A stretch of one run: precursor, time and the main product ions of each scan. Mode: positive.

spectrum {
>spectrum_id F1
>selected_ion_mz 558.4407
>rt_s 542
Ion m/z            relative abundance
87.0472            10
122.0708           8
124.0890           100
125.0920           7
163.9135           10
164.0956           6
181.1234           6
203.1241           7
221.1364           7
277.2123           10
279.2046           8
279.2345           15
318.0159           6
415.2476           7
433.3513           7
499.4346           8
515.3190           7
555.4912           9
}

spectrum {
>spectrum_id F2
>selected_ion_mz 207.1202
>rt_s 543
Ion m/z            relative abundance
83.0606            15
124.0875           14
125.0336           8
125.0841           7
148.0887           44
149.0714           6
149.1318           6
150.0667           16
164.9290           5
164.9910           6
165.1142           100
165.1482           6
166.0959           28
167.0939           7
}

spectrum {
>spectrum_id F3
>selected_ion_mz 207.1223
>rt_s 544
Ion m/z            relative abundance
80.9513            3
83.0621            9
84.0415            3
111.0454           6
122.0733           4
124.0856           6
125.0749           4
140.0552           3
148.0889           23
150.0635           8
150.1040           3
161.1309           4
165.1150           47
178.1133           4
207.1240           100
}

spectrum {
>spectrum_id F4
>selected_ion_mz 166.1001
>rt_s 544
Ion m/z            relative abundance
84.0470            5
85.0393            3
120.0805           2
124.0877           64
125.0174           3
125.0899           7
126.0831           2
146.9100           2
148.0886           2
149.0884           2
150.0910           2
153.0780           2
166.0984           100
}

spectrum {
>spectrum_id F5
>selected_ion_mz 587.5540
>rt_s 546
Ion m/z            relative abundance
80.9482            10
108.0903           11
117.0918           14
162.8557           7
182.9766           7
233.1804           9
245.9427           10
253.0840           7
267.1748           7
277.1060           7
389.7588           8
446.2807           7
447.3048           7
515.4295           7
531.2441           12
558.0100           24
585.9963           7
587.5475           100
}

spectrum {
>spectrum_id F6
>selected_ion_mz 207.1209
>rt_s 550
Ion m/z            relative abundance
83.0620            5
84.0449            6
105.8945           8
124.0883           25
126.0725           7
135.1050           5
148.0887           13
149.0580           5
149.9440           7
150.0668           13
163.1257           8
165.0906           6
165.1135           65
166.0983           31
167.0938           4
207.1247           100
}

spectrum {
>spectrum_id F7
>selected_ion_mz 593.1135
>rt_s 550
Ion m/z            relative abundance
81.0291            17
99.0814            38
115.0757           20
117.0904           62
135.0954           14
157.1088           28
175.1324           38
186.1236           100
215.1455           40
233.1768           60
259.8259           15
310.3132           42
327.3301           14
433.3037           19
589.5587           34
590.0643           18
590.8887           14
591.3685           17
}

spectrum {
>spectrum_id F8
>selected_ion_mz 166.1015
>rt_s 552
Ion m/z            relative abundance
83.0625            3
84.0449            7
124.0875           85
125.0888           6
148.0882           6
149.0901           5
166.0987           100
}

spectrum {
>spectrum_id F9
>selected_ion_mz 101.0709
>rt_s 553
Ion m/z            relative abundance
100.0767           18
100.9898           2
101.0712           100
101.1086           3
}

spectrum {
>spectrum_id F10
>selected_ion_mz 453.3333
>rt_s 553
Ion m/z            relative abundance
86.1053            4
97.1026            6
100.1216           6
152.0066           5
168.0380           5
187.0371           59
188.0304           3
189.0394           4
200.2018           6
255.1535           3
261.1414           3
284.8221           8
288.8250           5
411.2805           5
435.3058           3
451.2455           4
451.4392           4
453.3315           100
}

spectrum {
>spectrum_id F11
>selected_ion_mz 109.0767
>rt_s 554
Ion m/z            relative abundance
108.0607           5
109.0766           100
}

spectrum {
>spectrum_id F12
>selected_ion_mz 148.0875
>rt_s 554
Ion m/z            relative abundance
87.0185            9
104.0464           7
108.0533           6
123.9474           11
123.9635           29
148.0890           100
}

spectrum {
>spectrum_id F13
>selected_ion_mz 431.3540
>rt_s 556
Ion m/z            relative abundance
98.9859            99
137.0051           8
137.1417           8
151.0749           23
155.0331           10
167.0679           29
168.0710           12
177.0653           8
181.0927           8
193.0828           9
203.1105           19
207.1002           10
221.1221           16
267.1777           7
291.2017           7
429.2868           20
429.3712           18
431.3488           100
}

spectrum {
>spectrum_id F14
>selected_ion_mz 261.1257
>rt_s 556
Ion m/z            relative abundance
81.0693            84
150.0654           62
156.0444           53
189.1109           100
206.1165           75
213.8894           66
215.1095           81
217.1094           97
}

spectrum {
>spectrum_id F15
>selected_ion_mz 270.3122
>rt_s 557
Ion m/z            relative abundance
82.9526            14
149.0699           7
160.1122           8
200.9627           9
216.0941           7
228.9659           7
229.1097           8
230.1394           20
268.1700           5
270.3138           100
}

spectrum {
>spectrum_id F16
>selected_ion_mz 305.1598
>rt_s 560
Ion m/z            relative abundance
82.0751            6
163.9114           10
164.9070           8
168.0382           8
176.0593           7
185.8903           5
197.0741           5
212.2394           20
213.2362           6
215.0498           5
217.0173           6
244.1727           6
262.1920           6
294.1228           6
303.1123           7
303.1437           11
303.2185           9
305.1603           100
}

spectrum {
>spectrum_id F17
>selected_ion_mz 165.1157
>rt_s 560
Ion m/z            relative abundance
82.0293            4
83.0619            7
96.0569            3
106.0661           4
123.0828           3
124.0870           100
125.0688           10
125.0937           5
137.1120           3
148.0853           7
149.0860           4
149.1056           2
165.1136           62
}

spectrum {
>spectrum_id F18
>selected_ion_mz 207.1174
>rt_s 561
Ion m/z            relative abundance
81.0740            7
83.0591            21
95.0518            6
123.0428           8
124.0885           24
131.0732           5
145.0630           6
148.0894           34
149.0906           5
150.0467           4
150.0675           25
159.0006           8
164.0803           6
165.1134           100
166.0982           24
167.0807           5
173.1104           7
189.0609           5
}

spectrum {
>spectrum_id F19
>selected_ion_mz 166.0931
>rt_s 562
Ion m/z            relative abundance
84.0457            7
124.0876           100
125.0714           10
125.0883           5
148.0871           3
152.0664           2
}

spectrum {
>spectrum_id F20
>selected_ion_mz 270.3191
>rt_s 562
Ion m/z            relative abundance
137.0938           7
146.0703           4
175.1110           4
195.0994           5
205.9678           9
230.1412           4
230.2424           4
242.2504           5
252.1436           4
270.3167           100
}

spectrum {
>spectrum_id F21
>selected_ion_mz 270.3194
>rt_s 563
Ion m/z            relative abundance
85.1014            3
101.0748           3
111.1171           2
113.1362           3
121.0626           2
143.0538           3
149.0826           2
156.0007           2
209.1521           4
211.0419           2
239.1422           2
252.2103           2
254.1424           2
270.3159           100
}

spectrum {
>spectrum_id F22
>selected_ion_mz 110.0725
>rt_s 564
Ion m/z            relative abundance
88.0095            13
92.0465            8
100.0151           11
110.0709           100
}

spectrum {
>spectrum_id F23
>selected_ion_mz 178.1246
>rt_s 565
Ion m/z            relative abundance
91.0509            6
95.0588            4
119.0291           3
119.0516           13
121.0411           4
121.0647           4
133.1179           10
137.0967           3
138.0521           5
178.1240           100
}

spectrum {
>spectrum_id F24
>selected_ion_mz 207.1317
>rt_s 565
Ion m/z            relative abundance
83.0608            6
84.0463            12
123.1325           6
124.0878           33
125.0702           9
125.0918           6
148.0857           20
148.1071           6
149.0901           7
150.0696           18
150.1496           4
150.1860           4
164.1215           5
165.1141           100
166.0997           17
166.1192           8
167.0947           6
189.0767           5
}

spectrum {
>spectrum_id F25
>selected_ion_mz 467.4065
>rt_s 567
Ion m/z            relative abundance
109.0981           3
175.0782           3
175.1294           5
177.1064           5
226.0419           6
238.0200           5
239.1513           4
286.0508           3
328.0998           4
348.2257           7
397.2835           4
449.2450           5
464.2902           3
464.3867           4
465.2065           3
465.3988           39
465.8711           4
467.4081           100
}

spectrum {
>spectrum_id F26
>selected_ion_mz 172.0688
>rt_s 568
Ion m/z            relative abundance
101.0641           5
111.0548           4
130.0627           100
131.0460           4
146.0778           6
172.0721           20
}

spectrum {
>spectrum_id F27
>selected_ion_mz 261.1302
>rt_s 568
Ion m/z            relative abundance
90.9789            10
113.0587           8
116.9932           5
119.0877           12
183.2132           15
191.1363           6
199.1390           8
200.0986           7
204.1288           8
208.8746           8
216.1110           8
217.1132           9
218.1146           6
219.1068           6
223.1275           7
252.0872           11
259.1640           7
261.1287           100
}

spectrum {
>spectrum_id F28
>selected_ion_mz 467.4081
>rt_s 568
Ion m/z            relative abundance
98.9848            4
165.0908           3
205.1954           2
225.0879           3
226.2059           2
228.8179           4
242.9203           3
247.2057           3
283.1725           4
284.2624           3
299.0829           3
421.3420           2
422.3633           3
447.4424           2
465.2328           5
465.2923           4
465.3958           12
467.4075           100
}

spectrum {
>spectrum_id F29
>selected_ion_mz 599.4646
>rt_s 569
Ion m/z            relative abundance
86.1087            9
87.0495            11
124.0874           9
175.1377           10
245.9382           9
311.2895           11
359.3643           7
368.9924           8
432.1097           10
479.1995           7
515.3131           7
557.2667           8
596.3500           11
596.5225           7
596.5969           15
597.3337           15
597.4641           16
599.4661           100
}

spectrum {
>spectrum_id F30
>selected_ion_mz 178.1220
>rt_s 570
Ion m/z            relative abundance
91.0512            5
97.0513            7
119.0231           5
119.0515           32
122.0689           5
126.0683           6
136.0894           11
138.0622           8
141.0676           8
151.1089           5
158.2029           6
178.1211           100
}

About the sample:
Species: Homo sapiens
Mass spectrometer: maXis
Study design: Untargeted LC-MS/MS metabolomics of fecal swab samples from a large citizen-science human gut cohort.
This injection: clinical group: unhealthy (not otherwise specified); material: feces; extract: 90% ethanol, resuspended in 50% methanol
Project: AmericanGut3K dataset
